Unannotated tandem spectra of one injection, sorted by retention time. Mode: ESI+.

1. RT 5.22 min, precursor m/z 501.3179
mz, I(rel) [%]
121.1022, 6
232.8301, 6
348.9508, 7
406.3347, 7
439.3185, 12
483.3149, 8
501.3106, 100

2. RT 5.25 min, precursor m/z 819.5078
mz, I(rel) [%]
239.8070, 3
246.8996, 3
413.2660, 4
429.2288, 19
447.2419, 100
448.2459, 12
465.2541, 6
470.2571, 6
500.2242, 3
593.4677, 3
603.9205, 3

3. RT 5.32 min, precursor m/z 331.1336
mz, I(rel) [%]
283.1307, 100
284.1342, 10
331.1342, 48

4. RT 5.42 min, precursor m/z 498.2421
mz, I(rel) [%]
51.9975, 6
64.0791, 5
95.0858, 9
107.9673, 41
130.0989, 6
258.1583, 6
276.9408, 6
399.3281, 8
413.2665, 100
414.2705, 11
420.3214, 7
435.2484, 54
498.2472, 10

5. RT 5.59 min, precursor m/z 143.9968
mz, I(rel) [%]
55.0550, 2
56.0456, 3
56.9657, 15
58.0250, 2
62.9299, 4
63.9192, 3
70.0134, 8
79.0185, 73
84.9603, 100
88.0237, 72
91.0275, 3
97.0081, 7
97.0290, 5
102.9707, 27
104.0087, 3
105.0704, 4
111.0396, 3
116.0027, 4
120.0238, 7
120.9809, 17
121.9665, 24
122.0195, 97
124.1491, 3
128.0623, 5
134.0130, 5
142.0733, 4

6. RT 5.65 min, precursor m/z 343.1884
mz, I(rel) [%]
129.1444, 7
343.1874, 100

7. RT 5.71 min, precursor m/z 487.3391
mz, I(rel) [%]
87.1086, 3
97.0789, 4
108.1425, 3
118.0670, 3
469.3310, 4
487.3445, 100

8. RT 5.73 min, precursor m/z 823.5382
mz, I(rel) [%]
109.1014, 2
395.2267, 4
413.2365, 40
414.2401, 5
431.2469, 59
432.2497, 6
449.2578, 100
450.2607, 11
467.2685, 20
472.2780, 4

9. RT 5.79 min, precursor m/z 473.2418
mz, I(rel) [%]
80.9485, 100
82.9455, 4
437.2635, 13
473.2422, 5

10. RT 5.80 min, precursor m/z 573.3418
mz, I(rel) [%]
106.9579, 2
146.0576, 20
148.0733, 19
184.0732, 3
202.0839, 100
203.0871, 7
281.1627, 5
315.1677, 66
316.1707, 7
327.1680, 30
328.1732, 4
357.8976, 2
426.1411, 3
454.0352, 2
471.9678, 2
573.3413, 7

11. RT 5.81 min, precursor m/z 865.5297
mz, I(rel) [%]
80.9485, 100
82.9455, 7
167.0488, 3
219.0654, 4
275.8798, 4
361.4460, 4
435.2444, 5
437.2646, 14
473.2408, 29
473.3231, 55
473.3864, 5
474.3272, 6
746.1347, 4

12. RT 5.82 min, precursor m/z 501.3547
mz, I(rel) [%]
107.9671, 13
257.7856, 3
260.7164, 3
414.1067, 3
478.7993, 4
501.3567, 100

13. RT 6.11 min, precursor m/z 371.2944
mz, I(rel) [%]
58.0810, 7
67.0549, 9
69.0705, 7
81.0707, 27
83.0863, 14
93.0704, 10
95.0859, 37
105.0701, 12
107.0859, 20
109.1016, 23
115.0754, 8
119.0862, 10
121.1013, 21
133.1013, 21
135.1171, 31
145.1012, 10
147.1168, 25
149.0965, 13
149.1324, 27
161.1327, 35
175.1476, 13
189.1640, 10
201.1635, 15
209.1543, 12
215.1790, 17
229.1957, 16
235.1691, 20
243.2101, 10
249.1868, 9
261.1856, 22
275.2011, 10
371.2928, 100

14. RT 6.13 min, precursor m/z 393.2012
mz, I(rel) [%]
114.0090, 8
220.9208, 6
229.1176, 48
360.9611, 7
393.2009, 100

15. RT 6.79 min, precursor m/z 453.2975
mz, I(rel) [%]
173.1374, 6
176.7870, 5
225.1443, 5
292.9612, 5
353.2440, 15
399.3249, 6
449.9041, 5
453.2975, 100

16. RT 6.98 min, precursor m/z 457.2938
mz, I(rel) [%]
115.0366, 14
121.1006, 6
130.1325, 3
175.0957, 3
215.2549, 3
248.8425, 3
395.1213, 3
439.2796, 4
457.2894, 100

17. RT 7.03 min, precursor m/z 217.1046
mz, I(rel) [%]
80.9485, 18
157.0269, 6
198.0697, 4
217.1045, 100

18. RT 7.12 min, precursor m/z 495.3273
mz, I(rel) [%]
67.0905, 4
85.8782, 4
89.0602, 8
115.0370, 12
157.0472, 26
477.3301, 5
495.3302, 100

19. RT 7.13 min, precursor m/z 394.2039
mz, I(rel) [%]
351.1624, 13
353.1771, 26
369.1713, 11
371.1883, 100
372.1924, 16
394.2033, 12

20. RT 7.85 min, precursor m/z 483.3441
mz, I(rel) [%]
221.0738, 6
383.2925, 46
438.6865, 7
483.3412, 100

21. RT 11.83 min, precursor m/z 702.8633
mz, I(rel) [%]
81.9755, 5
90.9771, 50
99.8601, 4
158.9642, 58
226.9514, 100
362.9270, 18
430.9088, 7

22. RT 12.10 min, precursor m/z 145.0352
mz, I(rel) [%]
62.9298, 7
84.9603, 29
97.0081, 8
102.9707, 7
103.9560, 3
104.0089, 2
120.9811, 4
121.9664, 38
122.0195, 100
140.0299, 2
145.0353, 4

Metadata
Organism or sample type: Rattus norvegicus
Mass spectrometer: Q Exactive
Material: feces
Extract: methanol-water methanol-water (1:1)
Time: time point 4
Sleep: sleep deprivation
Treatment: prebiotic diet (GOS and polydextrose)
Latitude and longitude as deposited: 42.06 N, 87.67 W
Strain: Sprague Dawley
Method: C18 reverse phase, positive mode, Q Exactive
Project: ONR Primary - Stool and Plasma
Accession: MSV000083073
